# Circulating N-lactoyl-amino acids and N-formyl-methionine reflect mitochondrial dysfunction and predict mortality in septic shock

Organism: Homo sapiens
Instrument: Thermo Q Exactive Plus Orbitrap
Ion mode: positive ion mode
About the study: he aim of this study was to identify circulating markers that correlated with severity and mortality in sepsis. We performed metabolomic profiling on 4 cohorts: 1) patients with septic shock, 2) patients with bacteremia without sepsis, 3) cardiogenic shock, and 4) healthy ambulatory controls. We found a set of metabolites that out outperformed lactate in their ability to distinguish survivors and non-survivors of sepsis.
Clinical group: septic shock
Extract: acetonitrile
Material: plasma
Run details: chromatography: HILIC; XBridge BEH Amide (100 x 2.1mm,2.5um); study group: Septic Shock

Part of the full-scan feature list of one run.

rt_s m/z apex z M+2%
223 240.102 3.9e5 1 -
223 79.228 2.8e5 - -
223 84.044 2.6e5 - -
223 456.332 2.3e5 1 -
223 79.006 2.2e5 - -
223 79.450 2.1e5 - -
223 148.043 2.0e5 - -
223 607.059 1.8e5 - -
223 232.043 1.8e5 - -
223 147.076 1.7e5 - -
223 248.092 1.6e5 - -
223 98.060 1.5e5 - -
223 414.300 1.4e5 1 -
223 103.050 1.4e5 - -
223 447.051 1.3e5 - -
223 452.045 1.2e5 - -
223 874.074 1.2e5 - -
223 247.108 1.1e5 - -
223 78.784 1.1e5 - -
223 79.672 1.0e5 - -
223 505.048 9.0e4 - -
223 100.039 9.0e4 - -
223 168.138 7.9e4 - -
223 118.050 7.1e4 - -
223 365.550 6.0e4 - -
223 171.076 5.4e4 - -
223 79.894 4.0e4 - -
223 714.564 3.7e4 - -
224 499.056 8.0e5 - -
224 144.066 7.4e5 1 -
224 127.050 6.5e5 1 7
224 497.059 6.2e5 - -
224 243.134 6.0e5 1 -
224 501.053 6.0e5 - -
224 103.039 5.2e5 - -
224 554.057 3.7e5 - -
224 114.055 3.5e5 - -
224 721.055 3.3e5 - -
224 279.156 3.2e5 - -
224 159.076 3.1e5 - -
224 503.050 2.8e5 - -
224 76.039 2.3e5 - -
224 495.062 2.2e5 - -
224 445.595 2.1e5 1 -
224 124.039 1.8e5 - -
224 660.064 1.6e5 - -
224 205.064 1.6e5 - -
224 128.045 1.6e5 - -
224 103.075 1.5e5 - -
224 556.053 1.5e5 - -
224 141.066 1.5e5 - -
224 658.066 1.4e5 - -
224 872.076 1.3e5 - -
224 158.081 1.2e5 - -
224 873.075 1.2e5 - -
224 662.060 1.1e5 - -
224 875.072 1.1e5 1 51
224 136.076 1.1e5 - -
224 603.064 9.1e4 1 -
224 609.055 9.0e4 - -
224 88.064 8.6e4 - -
224 132.066 8.1e4 - -
224 145.061 7.6e4 - -
224 272.185 7.6e4 - -
224 606.061 7.2e4 - -
224 131.082 7.2e4 - -
224 190.107 6.6e4 - -
224 664.057 6.6e4 - -
224 113.071 6.1e4 - -
224 140.046 4.9e4 - -
224 198.043 4.7e4 - -
224 253.216 4.3e4 - -
224 120.081 4.0e4 - -
224 221.041 3.2e4 - -
225 98.096 9.4e5 - -
225 170.081 7.3e5 - -
225 173.094 3.6e5 - -
225 124.076 3.5e5 - -
225 203.048 3.3e5 - -
225 127.089 2.1e5 - -
225 142.123 2.0e5 - -
225 153.055 2.0e5 - -
225 160.097 1.6e5 - -
225 224.092 1.5e5 - -
225 108.081 1.4e5 - -
225 346.113 1.3e5 - -
225 217.107 1.2e5 - -
225 317.091 1.1e5 - -
225 124.112 1.0e5 - -
225 138.055 9.7e4 - -
225 723.052 9.6e4 - -
225 269.059 8.7e4 - -
225 168.033 8.5e4 - -
225 112.076 8.3e4 - -
225 135.080 8.2e4 - -
225 146.081 6.9e4 - -
225 500.285 6.8e4 - -
225 174.076 6.4e4 - -
225 95.086 5.4e4 - -
225 171.101 5.1e4 - -
225 173.081 5.1e4 - -
225 167.107 4.7e4 - -
225 71.060 4.6e4 - -
225 204.123 4.2e4 - -
225 129.102 3.8e4 - -
225 137.060 3.6e4 - -
225 70.065 3.3e4 - -
226 170.118 9.3e5 - -
226 113.060 7.2e5 - -
226 188.128 3.4e5 - -
226 182.048 3.1e5 - -
226 386.144 2.1e5 - -
226 99.055 1.9e5 - -
226 169.061 1.7e5 - -
226 273.144 8.7e4 - -
226 107.086 8.2e4 - -
226 210.112 6.3e4 - -
226 125.096 4.9e4 - -
226 168.066 4.7e4 - -
226 101.060 4.6e4 - -
226 182.102 4.5e4 - -
226 102.066 4.5e4 - -
226 183.065 4.4e4 - -
226 161.092 3.7e4 - -
226 289.060 3.6e4 - -
226 187.126 3.3e4 - -
227 142.098 4.6e5 1 -
227 271.092 4.4e5 1 -
227 527.049 3.3e5 - -
227 466.316 1.9e5 - -
227 364.196 1.8e5 - -
227 269.190 1.4e5 - -
227 276.180 1.2e5 - -
227 175.071 1.1e5 - -
227 301.118 9.8e4 - -
227 446.096 9.4e4 - -
227 430.295 9.4e4 - -
227 187.096 9.3e4 - -
227 182.081 8.6e4 - -
227 156.113 7.1e4 - -
227 448.305 6.9e4 - -
227 153.127 5.8e4 - -
227 134.060 5.6e4 - -
227 483.343 4.9e4 - -
227 268.102 3.4e4 - -
229 254.220 3.8e5 - -
229 85.028 2.1e5 - -
229 256.224 1.1e5 - -
229 286.140 5.7e4 - -
229 313.983 4.2e4 - -
229 178.036 4.1e4 - -
229 210.076 3.3e4 - -
230 244.066 5.0e5 - -
230 189.069 4.0e5 - -
230 204.087 3.0e5 - -
230 266.139 1.9e5 - -
230 180.102 1.6e5 - -
230 252.125 1.5e5 - -
230 243.069 9.8e4 - -
230 251.075 9.6e4 - -
230 317.056 7.7e4 - -
230 186.076 6.5e4 - -
230 393.223 5.5e4 - -
230 162.076 5.1e4 - -
230 251.129 3.8e4 - -
230 230.150 3.6e4 - -
231 100.022 4.4e5 - -
231 201.033 3.0e5 - -
231 264.054 2.2e5 - -
231 229.118 1.7e5 - -
231 302.196 1.4e5 - -
231 112.039 1.1e5 - -
231 308.018 7.2e4 - -
231 269.138 6.2e4 - -
231 105.001 4.0e4 - -
231 346.132 3.4e4 - -
231 83.086 3.3e4 - -
232 146.118 1.1e6 1 -
232 498.108 7.6e5 1 57
232 162.055 7.2e5 - -
232 100.112 5.2e5 1 -
232 156.077 3.6e5 - -
232 118.065 1.6e5 - -
232 167.045 1.4e5 - -
232 299.139 1.4e5 1 -
232 228.098 1.3e5 - -
232 528.317 9.7e4 - -
232 479.162 8.9e4 - -
232 346.064 8.7e4 - -
232 502.101 5.8e4 - -
232 239.106 4.7e4 - -
232 270.170 4.5e4 - -
232 158.067 3.9e4 - -
232 244.118 3.7e4 - -
232 413.069 3.4e4 - -
234 137.046 1.1e6 1 -
234 298.115 4.6e5 1 -
234 166.072 2.8e5 - -
234 337.142 2.2e5 1 -
234 269.088 1.9e5 - -
234 271.075 1.8e5 - -
234 173.129 1.8e5 - -
234 535.288 1.5e5 - -
234 544.312 1.4e5 1 -
234 89.035 1.2e5 - -
234 408.180 8.5e4 - -
234 254.824 6.9e4 - -
234 315.232 6.6e4 - -
234 249.021 5.7e4 - -
234 360.069 5.4e4 - -
234 142.061 5.3e4 - -
234 203.081 4.5e4 - -
234 250.988 4.2e4 - -
234 312.155 4.2e4 - -
234 364.142 4.2e4 - -
234 284.134 4.2e4 - -
234 139.025 3.4e4 - -
234 178.053 3.3e4 - -
234 272.795 3.3e4 - -
235 80.948 9.0e5 - -
235 339.146 5.2e5 1 -
235 114.091 4.3e5 - -
235 82.945 3.5e5 - -
235 173.103 2.8e5 - -
235 96.922 2.4e5 - -
235 430.316 2.3e5 1 -
235 88.022 1.9e5 - -
235 125.071 1.9e5 - -
235 194.079 1.7e5 - -
235 196.865 1.2e5 - -
235 155.045 1.2e5 - -
235 198.862 1.1e5 - -
235 274.165 1.1e5 - -
235 291.119 1.0e5 - -
235 138.907 1.0e5 - -
235 256.821 1.0e5 - -
235 343.006 9.3e4 - -
235 263.139 9.0e4 - -
235 98.919 8.6e4 - -
235 549.267 8.1e4 - -
235 197.036 8.0e4 - -
235 345.003 7.6e4 - -
235 188.092 7.2e4 - -
235 217.155 7.0e4 - -
235 140.904 6.7e4 - -
235 237.087 6.3e4 - -
235 112.896 6.3e4 - -
235 314.779 5.6e4 - -
235 258.818 5.3e4 - -
235 718.022 5.1e4 - -
235 173.165 5.1e4 - -
235 282.156 4.9e4 - -
235 266.106 4.8e4 - -
235 189.087 4.7e4 - -
235 341.009 4.6e4 - -
235 288.119 4.5e4 - -
235 163.054 4.4e4 - -
235 716.025 4.3e4 - -
235 290.002 4.2e4 - -
235 720.019 4.2e4 - -
235 185.104 4.1e4 - -
235 152.057 3.9e4 - -
235 312.782 3.7e4 - -
235 316.776 3.6e4 - -
235 178.071 3.3e4 - -
235 183.996 3.2e4 - -
236 134.027 5.4e5 - -
236 75.055 2.3e5 - -
236 263.103 1.2e5 - -
236 171.063 1.0e5 - -
236 300.181 8.8e4 - -
236 186.113 8.6e4 - -
236 99.092 5.3e4 - -
236 291.070 4.2e4 - -
236 347.961 4.1e4 - -
236 200.859 4.1e4 - -
236 185.129 4.0e4 - -
236 244.850 3.7e4 - -
236 246.847 3.6e4 - -
236 130.930 3.5e4 - -
237 313.101 1.3e5 - -
237 174.998 1.0e5 - -
237 200.103 7.4e4 - -
237 416.593 5.1e4 - -
237 294.957 4.6e4 - -
237 571.249 4.0e4 - -
237 158.118 3.8e4 - -
239 446.177 1.0e6 1 -
239 451.133 9.1e5 1 -
239 429.151 5.1e5 - -
239 100.076 4.5e5 - -
239 174.113 2.8e5 - -
239 467.107 2.3e5 - -
239 227.053 8.4e4 - -
239 236.998 7.3e4 - -
239 196.094 6.2e4 - -
239 139.988 5.6e4 - -
239 186.891 4.0e4 - -
239 275.106 3.7e4 - -
240 73.076 1.9e5 - -
240 473.115 1.5e5 - -
240 195.088 4.3e4 - -
241 87.055 7.8e5 - -
241 307.020 2.5e5 - -
241 104.992 2.4e5 - -
241 309.017 8.1e4 - -
241 158.154 5.8e4 - -
241 200.005 4.6e4 - -
241 186.124 3.9e4 - -
241 152.107 3.3e4 - -
243 86.097 1.2e6 - -
243 244.154 4.5e5 1 -
243 265.035 1.9e5 - -
243 297.167 1.7e5 - -
243 157.975 1.5e5 - -
243 117.114 1.4e5 - -
243 428.301 1.2e5 - -
243 153.090 1.0e5 - -
243 525.330 9.5e4 - -
243 158.084 8.5e4 - -
243 159.970 5.4e4 - -
244 146.060 8.9e5 - -
244 409.187 6.0e5 1 -
244 131.049 4.8e5 - -
244 475.133 2.7e5 - -
244 206.095 2.6e5 - -
244 157.076 2.1e5 - -
244 170.060 2.0e5 - -
244 333.078 1.6e5 - -
244 289.089 1.2e5 - -
244 143.073 1.1e5 - -
244 338.149 9.6e4 - -
244 176.128 9.1e4 - -
244 212.103 6.7e4 - -
244 128.107 5.8e4 - -
244 143.082 5.6e4 - -
245 132.081 4.6e5 1 -
245 130.065 3.6e5 - -
245 560.306 3.3e5 - -
245 291.031 2.5e5 - -
245 565.261 1.9e5 - -
245 117.057 1.7e5 - -
245 183.069 1.2e5 - -
245 235.071 1.1e5 - -
245 115.054 9.3e4 - -
246 144.081 1.0e6 1 -
246 281.031 8.6e5 - -
246 126.012 4.1e5 - -
246 359.112 2.4e5 - -
246 408.251 1.6e5 - -
246 89.071 1.0e5 - -
246 200.139 9.9e4 - -
246 448.077 9.4e4 - -
246 229.154 8.1e4 - -
246 290.035 5.5e4 - -
247 190.086 1.2e6 1 -
247 342.212 8.5e5 2 -
247 364.225 8.3e5 2 -
247 121.078 6.9e5 - -
247 710.416 4.9e5 - -
247 77.038 4.6e5 - -
247 93.070 3.4e5 - -
247 333.699 2.8e5 - -
247 79.054 2.6e5 - -
247 436.122 2.6e5 - -
247 148.076 2.5e5 - -
247 552.164 2.3e5 - -
247 102.046 2.3e5 - -
247 121.065 2.2e5 - -
247 386.740 1.8e5 - -
247 760.583 1.7e5 - -
247 198.062 1.6e5 - -
247 758.568 1.6e5 1 -
247 105.070 1.5e5 - -
247 128.933 1.5e5 - -
247 387.084 1.4e5 - -
247 176.139 1.4e5 - -
247 411.062 1.3e5 - -
247 220.108 1.3e5 - -
247 99.067 1.3e5 - -
247 408.179 1.2e5 - -
247 355.712 1.1e5 - -
247 147.064 1.0e5 - -
247 284.022 9.9e4 - -
247 524.128 8.6e4 - -
247 329.006 8.3e4 - -
247 358.115 7.4e4 - -
247 116.082 6.9e4 - -
247 112.087 6.2e4 - -
247 155.070 6.1e4 - -
247 593.091 6.0e4 - -
247 101.035 5.7e4 - -
247 79.053 4.0e4 - -
248 253.056 9.6e5 - -
248 136.076 9.4e5 - -
248 247.048 8.7e5 - -
248 207.113 6.1e5 - -
248 397.111 4.7e5 - -
248 409.066 3.9e5 - -
248 477.213 3.4e5 - -
